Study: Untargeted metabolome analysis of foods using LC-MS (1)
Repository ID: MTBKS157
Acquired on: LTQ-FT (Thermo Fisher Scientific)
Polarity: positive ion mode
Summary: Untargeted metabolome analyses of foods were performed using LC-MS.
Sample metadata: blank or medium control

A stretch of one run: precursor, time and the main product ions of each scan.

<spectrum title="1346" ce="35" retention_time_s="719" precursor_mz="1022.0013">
<mz>549.5375 554.0060 666.0830 667.3081 678.3032 758.4652 766.2172 778.0503 780.5178 790.1527 890.2028 894.7509 974.0662</mz>
<i>106 45 61 74 109 90 83 87 43 101 999 32 35</i>
</spectrum>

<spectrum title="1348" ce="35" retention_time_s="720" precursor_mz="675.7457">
<mz>306.1424 388.3197 592.9507 637.8854 657.1890</mz>
<i>147 138 148 999 743</i>
</spectrum>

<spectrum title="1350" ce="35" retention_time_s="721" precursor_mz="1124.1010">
<mz>668.1804 723.3306 892.3732 992.0043 992.8816 1020.4523 1105.4979</mz>
<i>165 225 102 999 133 380 282</i>
</spectrum>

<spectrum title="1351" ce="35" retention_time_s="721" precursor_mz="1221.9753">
<mz>767.1080 778.0276 866.3551 878.0197 890.0667 891.1027 937.9622 978.0355 979.1567 989.9935 990.8492 1090.0967 1091.1495 1190.0059</mz>
<i>100 174 79 389 261 65 58 337 165 346 87 999 199 67</i>
</spectrum>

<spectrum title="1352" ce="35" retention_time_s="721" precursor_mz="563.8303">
<mz>475.9996 499.4747 508.1240 522.8578 527.8828 534.1422 545.8197 547.1465 548.4627 554.4388</mz>
<i>334 122 523 86 271 621 861 287 598 999</i>
</spectrum>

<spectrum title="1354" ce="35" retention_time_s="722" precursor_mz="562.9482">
<mz>218.2628 482.9227 490.8784 521.7639 525.1088 526.1353 544.5485 545.3327</mz>
<i>121 123 78 293 586 212 207 999</i>
</spectrum>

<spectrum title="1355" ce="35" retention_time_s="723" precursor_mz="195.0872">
<mz>137.9759 177.0263 185.9769</mz>
<i>999 135 38</i>
</spectrum>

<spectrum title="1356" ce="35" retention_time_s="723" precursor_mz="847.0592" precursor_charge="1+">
<mz>756.9607 767.2552 774.8063 802.5400 809.0334 818.9534 819.9759</mz>
<i>122 46 112 228 200 999 900</i>
</spectrum>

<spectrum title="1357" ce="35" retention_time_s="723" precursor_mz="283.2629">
<mz>149.1837 194.9842 213.1059 224.9398 241.1574 241.9232 247.2465 265.1244 268.1409</mz>
<i>37 31 55 37 126 83 102 999 39</i>
</spectrum>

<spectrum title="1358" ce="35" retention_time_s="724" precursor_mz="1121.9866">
<mz>667.3021 678.1936 777.8329 779.2607 878.2528 890.2628 989.8020 990.9568</mz>
<i>415 57 196 510 111 296 999 355</i>
</spectrum>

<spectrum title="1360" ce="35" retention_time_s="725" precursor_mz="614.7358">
<mz>171.1492 357.2692 373.0005 489.8045 506.5715 532.7523 572.6340 573.4172 597.0501</mz>
<i>999 605 971 605 259 371 771 520 682</i>
</spectrum>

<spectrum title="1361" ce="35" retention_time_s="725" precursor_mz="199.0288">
<mz>72.0193 79.1021 82.9138 95.1327 96.9063 98.0226 107.0670 121.1227 125.1019 128.0956 142.1303 157.1621 157.9776 181.0548</mz>
<i>119 219 359 314 229 227 240 216 212 89 126 159 999 437</i>
</spectrum>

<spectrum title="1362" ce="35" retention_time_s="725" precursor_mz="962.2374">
<mz>852.6476 915.8828 943.6160 944.5498</mz>
<i>410 949 999 647</i>
</spectrum>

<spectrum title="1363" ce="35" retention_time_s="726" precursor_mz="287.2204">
<mz>156.0305 177.1550 191.0685 199.1124 217.2476 225.0349 227.2855 229.2131 241.2284 244.1027 245.2140 245.8898 259.3046 269.1851</mz>
<i>71 156 98 116 74 131 137 124 147 61 83 122 130 999</i>
</spectrum>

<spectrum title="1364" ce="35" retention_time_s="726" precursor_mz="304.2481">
<mz>199.1754 258.9852 262.8579 263.9114 268.3124 286.6831</mz>
<i>78 325 794 241 62 999</i>
</spectrum>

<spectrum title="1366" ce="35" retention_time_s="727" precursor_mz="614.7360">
<mz>320.2783 433.6556 573.4902 574.2576 576.8826 578.9399</mz>
<i>352 575 999 385 531 595</i>
</spectrum>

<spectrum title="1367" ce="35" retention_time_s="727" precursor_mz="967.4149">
<mz>410.2824 780.3217 899.0485 921.3953 923.5441</mz>
<i>351 342 294 471 999</i>
</spectrum>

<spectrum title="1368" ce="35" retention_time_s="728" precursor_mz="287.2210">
<mz>125.0252 162.9802 174.8374 177.1099 199.0321 201.9201 203.0898 209.0942 222.9173 225.0919 241.1868 245.1531 251.0026 269.1292</mz>
<i>218 145 218 203 216 141 64 179 103 297 421 381 421 999</i>
</spectrum>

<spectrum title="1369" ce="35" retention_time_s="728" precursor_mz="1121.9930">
<mz>545.1559 663.7842 670.1292 767.3489 775.1353 778.1005 778.9286 790.1116 802.9686 877.9110 890.1287 891.3060 990.0979 991.2968</mz>
<i>33 185 150 30 53 249 172 217 39 276 882 387 999 183</i>
</spectrum>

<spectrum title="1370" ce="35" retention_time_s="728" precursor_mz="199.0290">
<mz>69.0139 82.9955 86.0037 92.9850 96.8684 107.8984 114.1075 121.0580 127.9528 157.1017 157.9649 163.1094 171.1640 175.9577</mz>
<i>299 362 250 316 500 113 260 262 172 306 999 301 123 166</i>
</spectrum>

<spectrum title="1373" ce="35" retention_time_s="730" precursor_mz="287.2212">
<mz>96.9551 111.1078 134.9095 199.1553 203.0708 204.1603 214.8928 225.0201 231.2591 245.8967 250.9618 259.0835 269.1617 270.2266</mz>
<i>59 76 77 114 106 65 73 142 85 82 102 111 999 80</i>
</spectrum>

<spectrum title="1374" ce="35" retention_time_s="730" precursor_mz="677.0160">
<mz>589.6921 658.4158</mz>
<i>686 999</i>
</spectrum>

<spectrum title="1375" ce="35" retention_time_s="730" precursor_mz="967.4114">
<mz>511.6098 655.4604 666.1316 941.5090</mz>
<i>607 235 249 999</i>
</spectrum>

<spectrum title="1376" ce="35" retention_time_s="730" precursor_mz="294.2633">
<mz>238.0492 249.0418 252.9480 254.0017</mz>
<i>32 999 125 47</i>
</spectrum>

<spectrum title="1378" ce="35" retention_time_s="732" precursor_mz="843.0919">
<mz>774.5557 780.9919 807.3209 812.7567 824.8793 834.3715</mz>
<i>63 107 165 261 999 477</i>
</spectrum>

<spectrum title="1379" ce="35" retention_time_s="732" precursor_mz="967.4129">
<mz>797.2953</mz>
<i>999</i>
</spectrum>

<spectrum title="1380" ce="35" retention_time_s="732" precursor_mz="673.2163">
<mz>364.1880 474.3859 569.5420 594.7979 628.7947 631.3541 645.7424 655.0467 655.6680</mz>
<i>552 101 759 173 114 999 170 600 158</i>
</spectrum>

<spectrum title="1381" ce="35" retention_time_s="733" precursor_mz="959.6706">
<mz>459.7921 492.3278</mz>
<i>999 932</i>
</spectrum>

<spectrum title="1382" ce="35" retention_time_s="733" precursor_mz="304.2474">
<mz>109.9772 155.9752 198.1972 199.1984 247.7757 257.9782 258.9920 262.8719 263.8558 269.0527 281.9706 283.9003 286.3396 287.0111</mz>
<i>44 84 52 32 45 65 215 888 279 40 200 54 482 999</i>
</spectrum>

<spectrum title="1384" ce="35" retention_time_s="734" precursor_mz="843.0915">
<mz>294.2501 386.2667 785.3193 812.8761 823.5624 825.1044</mz>
<i>126 143 999 877 757 143</i>
</spectrum>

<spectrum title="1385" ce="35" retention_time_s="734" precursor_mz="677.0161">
<mz>259.2014 273.2161 595.2089 617.7020 648.4993 659.1887</mz>
<i>358 551 137 209 230 999</i>
</spectrum>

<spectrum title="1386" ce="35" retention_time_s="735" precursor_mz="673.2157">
<mz>287.7792 519.4586 561.2020 588.8740 595.6873 609.5824 626.7977 636.9270 658.8158</mz>
<i>70 56 101 494 305 341 999 471 392</i>
</spectrum>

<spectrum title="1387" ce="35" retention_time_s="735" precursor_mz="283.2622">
<mz>94.8656 111.0523 121.0445 133.0050 180.8506 194.9939 225.1563 239.2224 241.2196 241.9616 247.2115 255.0435 265.1446 267.2039</mz>
<i>54 38 63 77 33 39 34 66 442 260 350 89 999 77</i>
</spectrum>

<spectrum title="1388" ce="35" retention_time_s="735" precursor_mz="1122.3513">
<mz>666.1630 758.1146 778.1462 790.2394 866.6871 876.0776 878.0693 878.9178 890.1381 890.9796 990.0765 991.2076</mz>
<i>41 44 90 31 54 60 266 35 112 102 999 281</i>
</spectrum>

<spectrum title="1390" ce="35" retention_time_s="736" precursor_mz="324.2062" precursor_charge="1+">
<mz>268.2141</mz>
<i>999</i>
</spectrum>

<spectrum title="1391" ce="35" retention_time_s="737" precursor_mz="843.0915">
<mz>716.9887 825.8305</mz>
<i>215 999</i>
</spectrum>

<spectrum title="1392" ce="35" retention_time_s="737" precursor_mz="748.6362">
<mz>565.0339 703.6544</mz>
<i>143 999</i>
</spectrum>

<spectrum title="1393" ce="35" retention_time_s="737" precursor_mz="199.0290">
<mz>70.9938 80.9362 82.0344 82.9090 84.0032 94.9736 97.0609 107.0488 110.9866 121.0390 128.0486 157.9481 163.1257 181.1907</mz>
<i>120 121 140 528 96 241 234 133 446 302 167 999 211 451</i>
</spectrum>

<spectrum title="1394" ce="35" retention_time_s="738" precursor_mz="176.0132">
<mz>132.0512 134.9378 152.9299 155.0858 156.0989 157.1957 158.0030 158.9587</mz>
<i>33 759 95 50 88 101 999 93</i>
</spectrum>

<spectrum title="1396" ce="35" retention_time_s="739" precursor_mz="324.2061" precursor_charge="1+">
<mz>212.0371 268.2321</mz>
<i>39 999</i>
</spectrum>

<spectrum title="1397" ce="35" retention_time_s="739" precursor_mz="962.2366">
<mz>568.7786 925.9494 944.0466</mz>
<i>458 999 337</i>
</spectrum>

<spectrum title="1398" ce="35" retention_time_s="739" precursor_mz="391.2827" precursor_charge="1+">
<mz>128.0979 149.0120 149.9658 167.1140 168.0151 260.0123 269.0320 278.8705 280.0580 330.1865 347.1820 348.1418 351.0010 374.8805</mz>
<i>239 999 619 77 475 261 67 723 499 50 111 35 603 41</i>
</spectrum>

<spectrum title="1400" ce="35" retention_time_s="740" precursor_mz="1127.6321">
<mz>728.3997</mz>
<i>999</i>
</spectrum>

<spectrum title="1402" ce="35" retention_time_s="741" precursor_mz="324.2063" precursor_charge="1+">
<mz>268.1584</mz>
<i>999</i>
</spectrum>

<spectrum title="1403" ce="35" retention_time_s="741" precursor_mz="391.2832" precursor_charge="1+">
<mz>134.0818 148.9713 150.0485 166.8208 260.0103 260.7795 278.9175 279.9495 346.1552 349.2360 350.9807 355.1725 364.9724 370.7291</mz>
<i>104 999 801 209 215 146 360 663 73 144 91 72 85 417</i>
</spectrum>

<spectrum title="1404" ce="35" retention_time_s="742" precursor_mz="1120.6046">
<mz>429.4347 554.3876 778.2285 879.1968 893.4465 1028.6489</mz>
<i>146 360 114 360 999 180</i>
</spectrum>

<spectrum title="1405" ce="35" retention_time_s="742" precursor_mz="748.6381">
<mz>591.7769 681.8192 713.9150</mz>
<i>88 430 999</i>
</spectrum>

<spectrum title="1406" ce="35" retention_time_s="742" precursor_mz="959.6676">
<mz>617.1164 759.7607 870.9037</mz>
<i>999 482 400</i>
</spectrum>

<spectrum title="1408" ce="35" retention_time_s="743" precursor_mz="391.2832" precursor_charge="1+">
<mz>148.9666 150.0755 167.0377 168.1550 260.7439 261.8743 278.9358 280.1181 292.0811 294.3452 346.9658 373.9400</mz>
<i>999 829 345 312 234 965 85 816 128 148 113 139</i>
</spectrum>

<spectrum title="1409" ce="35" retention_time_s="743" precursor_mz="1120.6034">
<mz>890.1670 989.9052 990.6294 1049.0723</mz>
<i>999 700 408 642</i>
</spectrum>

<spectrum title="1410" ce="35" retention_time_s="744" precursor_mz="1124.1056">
<mz>676.7128 872.8945 939.0603 992.3926</mz>
<i>810 510 655 999</i>
</spectrum>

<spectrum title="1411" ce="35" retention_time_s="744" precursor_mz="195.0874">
<mz>132.9945 138.0441 150.8911 153.9315 176.9757</mz>
<i>34 999 53 59 100</i>
</spectrum>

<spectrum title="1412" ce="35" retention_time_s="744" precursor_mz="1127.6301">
<mz>941.2565 1044.0549 1056.1149</mz>
<i>345 999 378</i>
</spectrum>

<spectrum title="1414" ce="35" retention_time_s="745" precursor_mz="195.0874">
<mz>109.9961 138.0783 154.0732 177.2105</mz>
<i>66 999 88 63</i>
</spectrum>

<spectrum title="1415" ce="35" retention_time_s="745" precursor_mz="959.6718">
<mz>698.5996 762.1584 875.3212</mz>
<i>999 348 384</i>
</spectrum>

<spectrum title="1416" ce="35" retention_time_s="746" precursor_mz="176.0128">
<mz>130.0521 135.0221 138.0498 147.9918 153.1912 154.9060 157.9764 163.9280</mz>
<i>46 803 40 57 173 51 999 32</i>
</spectrum>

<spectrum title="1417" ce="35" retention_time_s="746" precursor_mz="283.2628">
<mz>94.9704 96.9752 135.1152 165.0439 176.9764 185.1229 213.1450 223.0639 241.2359 241.9968 247.3040 262.3283 265.2049</mz>
<i>39 51 48 66 76 38 75 33 301 281 320 97 999</i>
</spectrum>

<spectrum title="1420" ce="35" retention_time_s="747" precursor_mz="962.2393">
<mz>301.8613 491.9186</mz>
<i>687 999</i>
</spectrum>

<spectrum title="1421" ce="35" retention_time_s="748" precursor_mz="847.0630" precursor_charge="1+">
<mz>381.3917 826.2091</mz>
<i>149 999</i>
</spectrum>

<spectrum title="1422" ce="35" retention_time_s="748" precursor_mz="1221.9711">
<mz>646.0426 766.0317 778.1801 858.0544 878.0441 879.0857 890.3829 970.0018 978.1144 979.0212 990.0051 1089.5815 1090.2235 1091.0967</mz>
<i>31 164 99 46 454 45 57 65 103 123 277 85 999 139</i>
</spectrum>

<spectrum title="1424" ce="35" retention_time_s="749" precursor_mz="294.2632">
<mz>248.9901 252.8329 253.9462 276.2711</mz>
<i>999 30 94 90</i>
</spectrum>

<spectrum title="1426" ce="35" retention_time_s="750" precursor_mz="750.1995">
<mz>372.0718 437.7733 487.9059 704.8386 720.5153 727.2157 731.8151 732.8710</mz>
<i>999 82 110 245 157 101 130 59</i>
</spectrum>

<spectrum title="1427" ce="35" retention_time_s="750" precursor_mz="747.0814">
<mz>369.1243 419.2332</mz>
<i>664 999</i>
</spectrum>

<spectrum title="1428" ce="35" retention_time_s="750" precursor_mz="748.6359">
<mz>241.1594 646.1349 729.6136 730.9466</mz>
<i>225 178 462 999</i>
</spectrum>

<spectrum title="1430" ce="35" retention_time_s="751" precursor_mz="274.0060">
<mz>120.8981 135.0095 149.0982 185.0268 190.7748 204.1248 205.0276 208.0233 213.9453 217.2706 231.9783 232.8461 255.2362 256.2232</mz>
<i>207 408 225 254 340 210 188 293 206 258 184 999 415 784</i>
</spectrum>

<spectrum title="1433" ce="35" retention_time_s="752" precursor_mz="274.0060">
<mz>143.1422 149.0450 177.0175 189.1671 203.1560 217.0108 228.0769 229.1124 229.8991 232.7769 238.0790 250.8341 253.0129 255.2929</mz>
<i>70 84 79 294 158 117 230 92 103 536 130 144 97 999</i>
</spectrum>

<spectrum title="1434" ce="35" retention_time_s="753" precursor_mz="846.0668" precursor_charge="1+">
<mz>574.0989 758.0816 763.8333 802.5767</mz>
<i>980 732 469 999</i>
</spectrum>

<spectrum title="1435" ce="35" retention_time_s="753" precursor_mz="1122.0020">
<mz>678.3711 756.0334 767.1183 778.0342 878.0990 879.1168 890.0276 891.2494 969.8346 990.0537 991.0883 1072.5553</mz>
<i>40 54 57 94 289 141 96 87 31 999 153 77</i>
</spectrum>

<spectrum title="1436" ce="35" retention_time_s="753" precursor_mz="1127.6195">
<mz>912.9707 930.8973 993.7081</mz>
<i>804 673 999</i>
</spectrum>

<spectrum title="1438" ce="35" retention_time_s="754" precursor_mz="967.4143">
<mz>325.1863 645.0668 958.9233</mz>
<i>634 999 783</i>
</spectrum>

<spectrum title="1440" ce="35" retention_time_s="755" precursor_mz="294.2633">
<mz>238.3730 249.0345 252.9548 261.7178 270.5454 276.3854</mz>
<i>34 999 76 76 39 31</i>
</spectrum>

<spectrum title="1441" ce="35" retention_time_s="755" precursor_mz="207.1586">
<mz>88.8767 109.0231 132.9014 136.8717 144.9345 150.9997 160.9900 163.0894 165.0434 178.9594 189.0766</mz>
<i>45 35 432 37 217 999 33 56 70 54 195</i>
</spectrum>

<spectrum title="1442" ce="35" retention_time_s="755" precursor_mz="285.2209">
<mz>123.1156 147.0557 155.0409 169.1647 197.1371 213.2722 222.9680 225.1648 229.0404 243.2425 243.9895 261.9616 267.1157 268.2255</mz>
<i>214 172 160 97 295 101 262 342 112 690 178 132 999 115</i>
</spectrum>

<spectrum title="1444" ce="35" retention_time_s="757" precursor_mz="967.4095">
<mz>460.0244 920.4085 923.9114 931.6418 944.0148 958.5041</mz>
<i>200 493 133 805 999 453</i>
</spectrum>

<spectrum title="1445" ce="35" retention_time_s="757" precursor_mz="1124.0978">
<mz>555.9136 646.4076 893.4620 990.1813 991.1041 991.9236 1082.4747 1088.6581 1124.0912</mz>
<i>313 146 285 404 159 352 144 197 999</i>
</spectrum>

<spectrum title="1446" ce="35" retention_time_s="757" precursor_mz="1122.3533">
<mz>352.3487 479.0687 566.6949 678.3320 766.2986 777.9146 790.4529 878.1848 879.1484 890.0963 891.3312 990.2546 991.2407 1040.7642</mz>
<i>69 73 149 69 72 162 57 304 150 486 55 999 490 69</i>
</spectrum>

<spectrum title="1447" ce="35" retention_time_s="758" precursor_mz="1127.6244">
<mz>594.6078 990.1335</mz>
<i>439 999</i>
</spectrum>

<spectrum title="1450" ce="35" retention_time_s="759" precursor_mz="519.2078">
<mz>264.9992 281.1630 404.0781 456.7361 472.9608 477.6724 502.9179</mz>
<i>121 999 389 67 244 386 722</i>
</spectrum>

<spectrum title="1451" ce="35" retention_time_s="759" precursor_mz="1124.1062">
<mz>679.2253 880.2279</mz>
<i>208 999</i>
</spectrum>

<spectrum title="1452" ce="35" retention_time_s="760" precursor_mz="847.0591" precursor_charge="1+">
<mz>560.8517 713.7192 723.8406 828.0468 828.7631 829.5859</mz>
<i>262 101 163 226 163 999</i>
</spectrum>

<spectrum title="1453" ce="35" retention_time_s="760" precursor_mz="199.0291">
<mz>68.9919 82.9802 88.0773 96.8906 107.0772 108.0759 110.9352 121.0837 124.9281 128.0041 154.8885 157.9798 163.1035 181.0559</mz>
<i>196 421 136 276 305 230 469 358 145 230 262 999 387 756</i>
</spectrum>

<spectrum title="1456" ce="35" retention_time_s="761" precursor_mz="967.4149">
<mz>399.2610 841.9869 920.9242 924.7144 928.1514 929.9895</mz>
<i>628 246 802 480 999 110</i>
</spectrum>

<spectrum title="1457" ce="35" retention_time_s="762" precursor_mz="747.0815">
<mz>617.4155 630.4273 687.8376 701.5391 728.7496</mz>
<i>272 999 502 906 492</i>
</spectrum>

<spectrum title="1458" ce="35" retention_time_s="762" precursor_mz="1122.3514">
<mz>545.8476 624.0988 667.4547 758.0725 767.0626 778.1494 791.0388 878.0375 890.1088 970.0076 990.0371 991.1462</mz>
<i>32 69 50 143 94 232 85 490 820 71 999 202</i>
</spectrum>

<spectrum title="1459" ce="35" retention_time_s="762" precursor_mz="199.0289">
<mz>69.0835 83.0912 96.9931 97.9131 106.9368 110.8646 121.1628 157.8878 181.0006</mz>
<i>155 39 98 88 54 109 81 999 278</i>
</spectrum>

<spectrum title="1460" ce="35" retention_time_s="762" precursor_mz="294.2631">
<mz>150.9852 173.1269 249.1255 253.1962 253.9508 259.0535 270.7247 276.0667 277.2544</mz>
<i>40 78 999 99 112 53 61 355 41</i>
</spectrum>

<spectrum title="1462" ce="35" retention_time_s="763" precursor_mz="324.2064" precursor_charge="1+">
<mz>268.1556</mz>
<i>999</i>
</spectrum>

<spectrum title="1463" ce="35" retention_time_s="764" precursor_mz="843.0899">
<mz>781.7280 825.8282</mz>
<i>999 163</i>
</spectrum>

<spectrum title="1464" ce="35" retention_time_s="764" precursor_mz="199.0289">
<mz>94.9441 96.9959 111.1381 126.0526 153.0373 157.8637 180.9690</mz>
<i>999 103 463 191 286 178 408</i>
</spectrum>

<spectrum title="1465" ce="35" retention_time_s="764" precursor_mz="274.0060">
<mz>109.9587 158.9722 161.0452 191.1876 197.1729 202.1473 203.1785 216.1293 228.2339 232.8798 251.1534 255.3154 256.2071 256.8513</mz>
<i>207 132 139 212 68 67 186 45 322 800 311 999 625 67</i>
</spectrum>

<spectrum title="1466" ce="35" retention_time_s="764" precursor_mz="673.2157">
<mz>503.2251 654.1627</mz>
<i>152 999</i>
</spectrum>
